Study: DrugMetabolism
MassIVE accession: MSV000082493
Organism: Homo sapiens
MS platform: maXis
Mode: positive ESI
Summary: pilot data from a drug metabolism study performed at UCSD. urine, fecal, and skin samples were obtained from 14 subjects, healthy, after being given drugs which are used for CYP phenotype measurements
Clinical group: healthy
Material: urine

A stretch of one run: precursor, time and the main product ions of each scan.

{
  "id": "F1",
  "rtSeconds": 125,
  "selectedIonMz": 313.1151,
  "ms2": {"105.025": 7, "113.052": 7, "122.022": 6, "124.045": 7, "146.971": 7, "149.058": 100, "181.073": 55, "182.069": 4, "190.080": 5, "197.054": 6, "213.117": 6, "233.030": 6, "234.092": 5, "237.866": 4, "238.082": 4, "255.191": 4, "279.164": 6, "313.117": 23}
}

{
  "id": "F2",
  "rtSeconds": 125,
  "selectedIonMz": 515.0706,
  "ms2": {"148.062": 9, "254.134": 7, "268.105": 12, "282.126": 20, "283.131": 24, "314.097": 8, "337.104": 30, "338.114": 14, "349.065": 6, "363.092": 10, "370.158": 7, "415.079": 7, "435.117": 100, "435.184": 6, "436.118": 10, "437.119": 10, "508.470": 11, "515.077": 10}
}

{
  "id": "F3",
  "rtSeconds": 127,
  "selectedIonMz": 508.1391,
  "ms2": {"83.015": 4, "135.059": 4, "150.061": 6, "168.102": 5, "180.047": 4, "181.047": 4, "198.026": 5, "198.056": 44, "200.046": 4, "288.079": 4, "289.019": 5, "311.092": 4, "332.111": 31, "333.111": 14, "339.022": 5, "408.022": 5, "495.263": 5, "508.138": 100}
}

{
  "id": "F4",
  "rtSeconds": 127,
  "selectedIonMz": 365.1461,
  "ms2": {"89.036": 38, "113.067": 60, "163.060": 50, "173.061": 60, "173.082": 74, "187.092": 43, "191.089": 55, "192.131": 64, "219.142": 43, "227.072": 67, "247.071": 100, "265.970": 43, "271.046": 45, "282.026": 52, "308.044": 67, "321.121": 43, "363.209": 48}
}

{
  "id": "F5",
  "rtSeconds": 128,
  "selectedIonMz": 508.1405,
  "ms2": {"152.070": 7, "155.016": 6, "177.052": 8, "180.044": 5, "198.057": 42, "204.084": 6, "215.009": 6, "217.046": 5, "305.995": 5, "311.040": 5, "332.107": 47, "333.112": 21, "364.114": 5, "366.136": 7, "387.076": 6, "405.991": 8, "494.127": 7, "508.139": 100}
}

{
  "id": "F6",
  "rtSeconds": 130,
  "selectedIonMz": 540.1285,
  "ms2": {"135.050": 6, "151.094": 11, "153.052": 6, "184.094": 9, "198.058": 5, "223.017": 5, "287.093": 8, "300.135": 8, "301.166": 6, "305.058": 6, "312.064": 6, "337.105": 6, "346.133": 5, "364.094": 40, "364.390": 5, "420.211": 8, "501.127": 6, "540.130": 100}
}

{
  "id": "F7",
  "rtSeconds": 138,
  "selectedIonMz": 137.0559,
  "ms2": {"81.068": 7, "122.036": 11, "123.011": 5, "124.022": 9, "125.993": 8, "137.055": 100}
}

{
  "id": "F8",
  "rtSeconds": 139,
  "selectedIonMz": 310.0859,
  "ms2": {"88.032": 4, "117.044": 3, "130.047": 20, "131.053": 2, "181.040": 100, "182.042": 8, "198.029": 2, "199.022": 2, "295.177": 2, "310.084": 21}
}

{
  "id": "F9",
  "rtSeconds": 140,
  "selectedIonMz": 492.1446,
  "ms2": {"135.049": 8, "166.185": 3, "167.011": 3, "178.071": 3, "182.060": 13, "183.058": 3, "282.123": 3, "283.135": 4, "311.086": 5, "315.132": 3, "316.110": 60, "317.115": 17, "318.130": 4, "372.938": 3, "431.140": 3, "459.166": 4, "490.169": 3, "492.146": 100}
}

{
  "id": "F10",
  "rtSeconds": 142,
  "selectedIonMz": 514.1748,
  "ms2": {"200.108": 6, "210.889": 5, "232.104": 6, "236.137": 6, "258.186": 100, "259.190": 23, "263.085": 8, "297.082": 5, "299.054": 5, "404.122": 5, "415.070": 5, "416.203": 15, "416.743": 5, "434.217": 55, "434.331": 6, "435.179": 6, "436.236": 5, "514.174": 86}
}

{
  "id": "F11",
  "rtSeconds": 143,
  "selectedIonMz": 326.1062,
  "ms2": {"130.046": 10, "134.092": 7, "137.051": 6, "152.067": 13, "166.037": 9, "173.088": 6, "210.008": 14, "211.096": 7, "265.098": 9, "281.090": 9, "296.137": 9, "298.115": 8, "298.142": 16, "299.121": 11, "307.116": 8, "313.140": 15, "314.192": 7, "326.109": 100}
}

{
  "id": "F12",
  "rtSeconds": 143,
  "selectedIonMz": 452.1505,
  "ms2": {"136.071": 2, "149.080": 4, "152.086": 14, "165.092": 6, "255.129": 2, "269.147": 2, "271.165": 2, "282.154": 2, "285.142": 37, "286.144": 5, "299.157": 5, "300.166": 76, "301.170": 10, "331.130": 19, "332.133": 3, "452.150": 100}
}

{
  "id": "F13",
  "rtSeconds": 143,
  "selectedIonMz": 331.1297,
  "ms2": {"85.022": 4, "149.055": 50, "150.089": 4, "151.074": 5, "152.072": 4, "152.086": 3, "154.081": 3, "168.097": 4, "169.086": 3, "182.062": 5, "198.075": 5, "199.035": 4, "253.106": 3, "299.153": 4, "300.125": 3, "302.110": 3, "316.098": 6, "331.129": 100}
}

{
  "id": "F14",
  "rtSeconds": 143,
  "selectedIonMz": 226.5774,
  "ms2": {"75.007": 4, "76.013": 6, "104.995": 4, "120.007": 12, "120.076": 9, "122.022": 19, "123.028": 9, "149.080": 3, "150.088": 15, "151.081": 6, "152.087": 12, "152.987": 14, "153.992": 8, "166.066": 100, "168.099": 10, "181.037": 12, "182.044": 26, "183.049": 7}
}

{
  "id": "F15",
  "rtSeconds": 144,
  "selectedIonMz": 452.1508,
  "ms2": {"149.082": 2, "152.087": 21, "153.088": 2, "165.095": 5, "269.146": 2, "271.156": 2, "281.147": 2, "282.146": 1, "285.141": 27, "286.147": 5, "299.158": 3, "300.166": 67, "301.168": 13, "331.129": 20, "332.133": 4, "452.150": 100}
}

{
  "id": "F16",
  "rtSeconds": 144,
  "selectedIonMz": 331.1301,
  "ms2": {"85.023": 4, "147.019": 4, "149.057": 77, "150.062": 7, "165.089": 5, "180.033": 29, "181.040": 8, "181.094": 5, "182.041": 5, "216.128": 5, "282.125": 5, "283.126": 6, "285.146": 4, "300.165": 5, "314.096": 100, "315.099": 33, "316.093": 8, "331.130": 74}
}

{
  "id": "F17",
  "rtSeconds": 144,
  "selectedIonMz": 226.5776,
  "ms2": {"104.997": 8, "106.002": 6, "120.006": 14, "120.078": 6, "122.023": 19, "123.028": 24, "124.021": 6, "138.087": 6, "150.091": 36, "151.087": 6, "152.085": 19, "152.987": 14, "155.033": 7, "166.067": 100, "168.100": 13, "181.036": 22, "182.044": 37, "183.048": 9}
}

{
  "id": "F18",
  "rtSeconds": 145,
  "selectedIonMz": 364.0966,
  "ms2": {"138.085": 21, "162.060": 16, "166.087": 19, "167.088": 11, "182.061": 9, "184.091": 16, "215.127": 9, "243.101": 15, "275.964": 9, "280.177": 12, "282.170": 11, "298.097": 13, "300.132": 20, "301.135": 14, "304.141": 10, "318.977": 11, "327.097": 13, "364.094": 100}
}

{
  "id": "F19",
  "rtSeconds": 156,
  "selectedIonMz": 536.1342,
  "ms2": {"133.091": 4, "149.063": 9, "212.035": 5, "327.123": 4, "328.122": 4, "337.099": 9, "349.984": 3, "360.039": 4, "360.102": 100, "360.164": 4, "361.094": 7, "362.107": 6, "449.105": 4, "476.120": 3, "517.286": 4, "534.184": 3, "534.243": 18, "536.132": 54}
}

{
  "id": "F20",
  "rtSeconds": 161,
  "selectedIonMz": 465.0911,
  "ms2": {"266.091": 17, "282.088": 9, "286.209": 12, "287.126": 25, "287.202": 9, "288.128": 9, "289.133": 7, "295.093": 45, "296.098": 10, "299.092": 11, "313.106": 59, "314.111": 19, "326.060": 27, "344.071": 45, "345.079": 8, "462.237": 17, "463.239": 11, "465.090": 100}
}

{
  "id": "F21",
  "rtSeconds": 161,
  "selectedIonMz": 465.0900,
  "ms2": {"119.081": 11, "139.073": 8, "215.106": 8, "282.084": 8, "286.198": 16, "287.123": 24, "293.172": 7, "295.094": 32, "296.101": 14, "299.088": 14, "313.104": 69, "314.111": 17, "326.063": 24, "344.070": 56, "462.235": 24, "463.159": 9, "463.241": 9, "465.090": 100}
}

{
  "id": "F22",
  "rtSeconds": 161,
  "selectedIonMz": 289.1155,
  "ms2": {"121.094": 5, "143.073": 6, "148.100": 5, "157.076": 4, "179.072": 9, "199.084": 6, "201.096": 10, "204.058": 5, "207.143": 5, "228.116": 4, "240.081": 4, "243.101": 4, "247.133": 4, "261.142": 6, "270.112": 4, "274.075": 4, "287.206": 4, "289.116": 100}
}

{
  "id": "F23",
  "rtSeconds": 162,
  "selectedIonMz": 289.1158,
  "ms2": {"133.098": 3, "137.053": 3, "144.068": 3, "146.061": 3, "168.103": 4, "188.073": 5, "201.103": 8, "202.100": 4, "206.129": 5, "207.143": 3, "209.145": 3, "224.134": 3, "239.033": 5, "253.146": 4, "270.109": 3, "270.135": 3, "287.146": 16, "289.115": 100}
}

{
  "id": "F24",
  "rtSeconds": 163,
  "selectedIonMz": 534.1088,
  "ms2": {"214.162": 6, "229.127": 6, "234.047": 7, "285.141": 9, "298.138": 10, "310.051": 8, "312.068": 13, "337.104": 9, "340.067": 58, "341.062": 9, "341.092": 7, "342.069": 42, "358.076": 45, "359.076": 9, "360.076": 19, "361.065": 7, "373.156": 8, "534.109": 100}
}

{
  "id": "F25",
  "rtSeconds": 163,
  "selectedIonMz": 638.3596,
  "ms2": {"145.057": 15, "152.088": 8, "214.078": 15, "232.093": 13, "276.132": 12, "285.150": 14, "304.165": 7, "313.150": 27, "331.139": 12, "515.265": 7, "515.774": 8, "539.827": 7, "543.327": 8, "569.860": 9, "575.180": 17, "632.353": 14, "633.012": 7, "638.358": 100}
}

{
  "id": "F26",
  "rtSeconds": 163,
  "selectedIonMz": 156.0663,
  "ms2": {"84.048": 4, "113.959": 4, "122.051": 5, "127.042": 5, "156.066": 100}
}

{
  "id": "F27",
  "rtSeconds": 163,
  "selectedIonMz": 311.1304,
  "ms2": {"107.044": 25, "146.084": 9, "188.068": 100, "189.073": 16, "229.112": 8, "233.117": 9, "246.146": 9, "258.126": 26, "259.087": 8, "259.134": 41, "260.139": 23, "265.129": 8, "278.119": 10, "282.103": 9, "283.105": 10, "294.110": 74, "295.117": 16, "309.134": 25}
}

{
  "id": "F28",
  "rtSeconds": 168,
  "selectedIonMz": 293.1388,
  "ms2": {"81.062": 7, "123.075": 7, "132.093": 8, "151.042": 7, "152.030": 6, "157.104": 8, "169.056": 16, "169.083": 7, "186.095": 9, "189.004": 10, "197.077": 100, "199.112": 8, "203.069": 24, "209.086": 8, "234.122": 8, "235.160": 7, "275.217": 6, "276.116": 11}
}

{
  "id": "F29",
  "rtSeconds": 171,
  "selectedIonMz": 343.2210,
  "ms2": {"105.028": 20, "125.065": 8, "141.014": 9, "163.073": 69, "166.088": 8, "175.107": 8, "247.076": 12, "247.107": 8, "263.076": 8, "264.008": 10, "297.060": 11, "298.064": 10, "311.080": 10, "324.080": 9, "325.208": 10, "327.165": 10, "341.084": 10, "343.225": 100}
}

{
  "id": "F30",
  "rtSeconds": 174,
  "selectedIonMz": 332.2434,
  "ms2": {"85.021": 10, "120.075": 8, "123.110": 6, "149.057": 75, "150.059": 6, "150.088": 23, "151.095": 19, "152.087": 39, "153.088": 6, "168.101": 7, "182.061": 47, "184.063": 6, "253.207": 6, "255.156": 10, "300.164": 23, "301.166": 6, "330.224": 22, "332.242": 100}
}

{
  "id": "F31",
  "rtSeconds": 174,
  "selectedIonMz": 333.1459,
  "ms2": {"120.077": 1, "136.072": 1, "149.056": 15, "150.062": 2, "150.089": 13, "151.096": 4, "152.086": 9, "153.089": 1, "168.098": 3, "182.061": 29, "183.064": 3, "184.057": 2, "255.160": 1, "300.164": 7, "301.170": 2, "331.126": 1, "331.221": 2, "333.146": 100}
}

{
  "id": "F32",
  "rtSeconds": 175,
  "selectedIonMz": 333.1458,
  "ms2": {"136.074": 2, "149.056": 27, "150.060": 2, "150.089": 7, "151.093": 4, "152.087": 7, "153.090": 2, "166.027": 2, "168.097": 5, "182.061": 29, "183.062": 3, "291.108": 2, "295.218": 2, "299.154": 2, "300.163": 6, "331.134": 3, "331.225": 2, "333.145": 100}
}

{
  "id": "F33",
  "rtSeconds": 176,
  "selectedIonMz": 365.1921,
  "ms2": {"82.035": 16, "136.116": 15, "171.079": 27, "182.060": 37, "195.057": 15, "211.142": 20, "219.090": 47, "229.098": 15, "233.142": 27, "254.164": 28, "313.211": 16, "313.241": 20, "317.190": 32, "318.197": 15, "346.140": 19, "347.218": 16, "363.215": 22, "365.188": 100}
}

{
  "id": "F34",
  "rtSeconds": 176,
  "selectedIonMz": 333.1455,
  "ms2": {"105.028": 6, "137.065": 5, "149.054": 81, "150.063": 7, "150.093": 9, "152.084": 10, "159.114": 5, "170.035": 5, "182.061": 27, "213.108": 5, "273.111": 5, "295.198": 4, "300.108": 5, "300.162": 8, "331.129": 35, "331.210": 8, "331.230": 10, "333.146": 100}
}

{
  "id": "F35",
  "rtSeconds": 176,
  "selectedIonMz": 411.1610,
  "ms2": {"162.996": 2, "175.137": 2, "199.112": 3, "202.954": 2, "209.024": 3, "215.000": 2, "233.110": 3, "234.111": 3, "235.096": 3, "235.129": 100, "236.137": 11, "237.135": 2, "237.178": 10, "274.119": 2, "295.118": 3, "351.151": 2, "361.121": 2, "411.162": 63}
}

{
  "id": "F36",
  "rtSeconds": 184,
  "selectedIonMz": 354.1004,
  "ms2": {"115.052": 2, "137.078": 2, "147.036": 2, "152.102": 4, "160.047": 2, "161.058": 4, "189.052": 26, "269.013": 3, "272.131": 2, "273.128": 2, "274.142": 83, "275.149": 15, "354.102": 100}
}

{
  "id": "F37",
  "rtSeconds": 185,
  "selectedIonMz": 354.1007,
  "ms2": {"123.039": 3, "152.100": 4, "162.063": 2, "189.052": 32, "190.056": 6, "269.013": 3, "272.123": 4, "273.137": 2, "274.143": 100, "275.147": 16, "276.142": 2, "354.099": 75}
}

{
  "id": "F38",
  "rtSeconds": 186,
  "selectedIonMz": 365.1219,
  "ms2": {"119.076": 36, "135.111": 38, "140.031": 48, "164.918": 34, "166.085": 59, "171.078": 43, "175.115": 46, "183.029": 32, "189.077": 36, "199.014": 100, "203.071": 77, "212.952": 36, "283.081": 38, "285.218": 41, "316.150": 32, "323.029": 46, "329.213": 61, "345.197": 79}
}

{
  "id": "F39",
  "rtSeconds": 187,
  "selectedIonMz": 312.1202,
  "ms2": {"81.064": 4, "85.022": 36, "121.098": 6, "131.083": 4, "139.100": 4, "144.094": 5, "149.055": 8, "149.093": 8, "167.103": 4, "199.144": 3, "251.127": 12, "252.130": 5, "253.136": 5, "271.090": 4, "277.148": 6, "278.165": 3, "310.201": 100, "312.119": 48}
}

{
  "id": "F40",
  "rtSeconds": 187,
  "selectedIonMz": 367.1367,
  "ms2": {"98.055": 17, "99.038": 9, "119.078": 12, "122.023": 7, "123.115": 8, "137.030": 9, "153.119": 9, "199.021": 32, "207.965": 7, "219.019": 8, "243.144": 9, "250.006": 10, "280.698": 15, "283.243": 8, "321.156": 7, "350.096": 11, "365.132": 100, "367.138": 52}
}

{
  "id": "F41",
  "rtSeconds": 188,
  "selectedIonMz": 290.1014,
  "ms2": {"98.985": 3, "107.068": 2, "137.005": 4, "143.045": 5, "144.046": 2, "161.056": 2, "171.044": 8, "174.097": 2, "174.969": 2, "200.110": 2, "201.052": 100, "202.043": 6, "206.103": 2, "214.137": 3, "288.196": 29}
}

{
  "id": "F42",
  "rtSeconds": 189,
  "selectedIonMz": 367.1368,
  "ms2": {"181.007": 8, "198.992": 4, "199.017": 30, "202.132": 5, "208.180": 4, "254.205": 4, "263.072": 4, "265.020": 3, "273.885": 5, "307.148": 4, "326.090": 4, "331.224": 4, "349.191": 4, "355.107": 6, "364.976": 4, "365.038": 4, "365.136": 100, "367.138": 48}
}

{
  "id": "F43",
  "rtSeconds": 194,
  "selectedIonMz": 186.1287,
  "ms2": {"101.038": 9, "127.078": 13, "144.974": 5, "145.102": 15, "147.080": 8, "163.112": 100, "164.117": 4, "165.116": 17, "180.022": 8, "181.122": 29, "186.128": 10}
}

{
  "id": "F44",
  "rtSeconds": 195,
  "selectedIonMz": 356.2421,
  "ms2": {"81.064": 9, "135.086": 7, "149.132": 9, "163.077": 8, "185.978": 7, "213.073": 7, "234.076": 11, "249.126": 10, "254.912": 8, "255.204": 8, "273.886": 7, "274.936": 8, "280.099": 8, "329.098": 8, "331.038": 7, "337.218": 7, "339.150": 7, "356.246": 100}
}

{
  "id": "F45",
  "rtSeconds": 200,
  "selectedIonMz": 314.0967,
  "ms2": {"85.023": 15, "149.056": 78, "152.110": 4, "157.047": 7, "158.045": 3, "180.046": 3, "186.141": 3, "211.075": 3, "213.001": 3, "253.140": 5, "254.069": 4, "255.033": 3, "255.159": 20, "256.108": 7, "256.160": 4, "287.140": 5, "312.221": 4, "314.096": 100}
}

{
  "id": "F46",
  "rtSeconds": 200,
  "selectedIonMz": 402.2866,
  "ms2": {"83.080": 4, "85.022": 4, "155.143": 7, "163.071": 12, "163.146": 8, "224.162": 4, "258.892": 4, "268.090": 4, "285.148": 4, "290.912": 6, "298.891": 4, "307.168": 6, "313.094": 4, "314.977": 6, "325.187": 6, "325.235": 4, "367.008": 5, "402.287": 100}
}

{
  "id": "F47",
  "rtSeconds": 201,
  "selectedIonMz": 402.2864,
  "ms2": {"155.140": 7, "163.067": 8, "163.144": 11, "164.077": 7, "197.085": 9, "212.007": 9, "222.037": 8, "223.118": 6, "263.142": 9, "295.123": 7, "298.951": 6, "301.006": 8, "337.989": 6, "340.130": 12, "370.097": 9, "380.956": 6, "396.908": 6, "402.284": 100}
}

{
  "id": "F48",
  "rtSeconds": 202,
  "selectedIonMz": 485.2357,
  "ms2": {"205.016": 4, "210.953": 4, "257.223": 4, "271.193": 6, "272.202": 4, "275.246": 5, "279.152": 4, "307.189": 7, "309.163": 4, "309.201": 100, "310.204": 10, "361.037": 4, "379.215": 5, "381.193": 4, "414.115": 4, "424.315": 6, "483.317": 5, "485.238": 32}
}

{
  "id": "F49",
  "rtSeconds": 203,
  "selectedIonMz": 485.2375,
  "ms2": {"156.108": 8, "175.147": 9, "217.031": 30, "253.016": 9, "271.099": 8, "271.216": 18, "280.128": 8, "280.911": 9, "309.203": 100, "310.190": 12, "310.238": 9, "329.843": 9, "365.194": 12, "370.171": 12, "371.062": 9, "385.867": 9, "387.041": 10, "485.236": 51}
}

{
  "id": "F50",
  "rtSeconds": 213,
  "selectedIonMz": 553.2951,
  "ms2": {"99.986": 8, "144.104": 7, "203.179": 6, "221.089": 6, "229.164": 6, "236.999": 9, "286.156": 10, "288.118": 6, "330.935": 6, "331.203": 6, "338.138": 9, "357.251": 6, "399.853": 7, "442.500": 6, "466.107": 8, "472.078": 6, "480.968": 6, "553.300": 100}
}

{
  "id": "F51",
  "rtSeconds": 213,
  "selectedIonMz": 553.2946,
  "ms2": {"130.086": 9, "135.114": 9, "144.086": 7, "161.109": 9, "186.122": 9, "187.136": 7, "192.020": 9, "193.119": 8, "215.141": 7, "331.177": 15, "346.888": 8, "362.289": 8, "393.445": 7, "416.998": 8, "491.984": 10, "494.106": 11, "551.078": 8, "553.294": 100}
}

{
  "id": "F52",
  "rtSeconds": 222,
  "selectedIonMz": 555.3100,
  "ms2": {"130.081": 5, "263.097": 3, "264.990": 4, "274.113": 3, "330.847": 3, "333.207": 4, "335.223": 3, "356.990": 3, "366.144": 3, "379.227": 3, "425.454": 5, "430.186": 3, "473.555": 3, "481.169": 4, "482.546": 3, "496.699": 3, "506.474": 4, "555.314": 100}
}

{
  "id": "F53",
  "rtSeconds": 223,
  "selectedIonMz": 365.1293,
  "ms2": {"131.955": 54, "236.833": 59, "249.081": 41, "255.018": 63, "259.054": 95, "264.178": 73, "280.945": 56, "283.915": 49, "321.114": 63, "324.023": 100, "328.911": 39, "336.096": 44, "336.860": 93, "363.105": 63, "363.305": 54}
}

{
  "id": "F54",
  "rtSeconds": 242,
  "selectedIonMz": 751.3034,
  "ms2": {"366.766": 11, "437.192": 100, "437.936": 8, "438.195": 42, "439.201": 6, "448.975": 6, "471.134": 7, "487.057": 7, "523.036": 8, "592.702": 7, "635.041": 7, "651.280": 7, "666.815": 7, "674.079": 9, "701.101": 7, "710.789": 7, "749.089": 9, "749.476": 9}
}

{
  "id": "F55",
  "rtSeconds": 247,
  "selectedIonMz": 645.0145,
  "ms2": {"177.110": 64, "209.003": 43, "223.999": 61, "235.099": 36, "329.083": 39, "337.099": 61, "342.979": 45, "357.219": 37, "405.082": 50, "415.019": 37, "523.088": 55, "542.952": 41, "560.737": 43, "582.027": 36, "595.290": 54, "604.920": 36, "631.564": 45, "645.024": 100}
}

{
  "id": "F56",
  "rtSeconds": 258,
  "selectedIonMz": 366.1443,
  "ms2": {"230.962": 50, "272.002": 72, "280.935": 100, "282.939": 50, "286.070": 67, "288.835": 78, "308.905": 61, "309.307": 47, "317.115": 58, "331.272": 53}
}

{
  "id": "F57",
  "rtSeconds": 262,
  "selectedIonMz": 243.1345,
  "ms2": {"163.006": 6, "177.981": 4, "179.026": 5, "200.114": 6, "210.960": 5, "219.971": 8, "236.980": 5, "243.135": 100}
}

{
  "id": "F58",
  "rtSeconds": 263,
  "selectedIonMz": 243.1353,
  "ms2": {"95.011": 9, "179.141": 8, "191.029": 9, "218.898": 7, "243.134": 100}
}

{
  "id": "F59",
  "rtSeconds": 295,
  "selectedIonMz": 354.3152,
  "ms2": {"76.992": 9, "88.981": 7, "113.065": 12, "121.064": 9, "131.083": 7, "137.122": 7, "164.917": 8, "231.209": 9, "247.203": 7, "293.209": 10, "298.122": 7, "312.243": 7, "313.290": 16, "314.299": 8, "316.106": 8, "331.304": 100, "332.304": 23, "352.219": 7}
}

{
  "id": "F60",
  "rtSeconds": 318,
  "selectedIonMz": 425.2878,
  "ms2": {"117.965": 11, "180.990": 15, "199.999": 8, "217.193": 9, "231.044": 7, "266.996": 8, "310.927": 7, "320.796": 9, "423.168": 6, "425.289": 100}
}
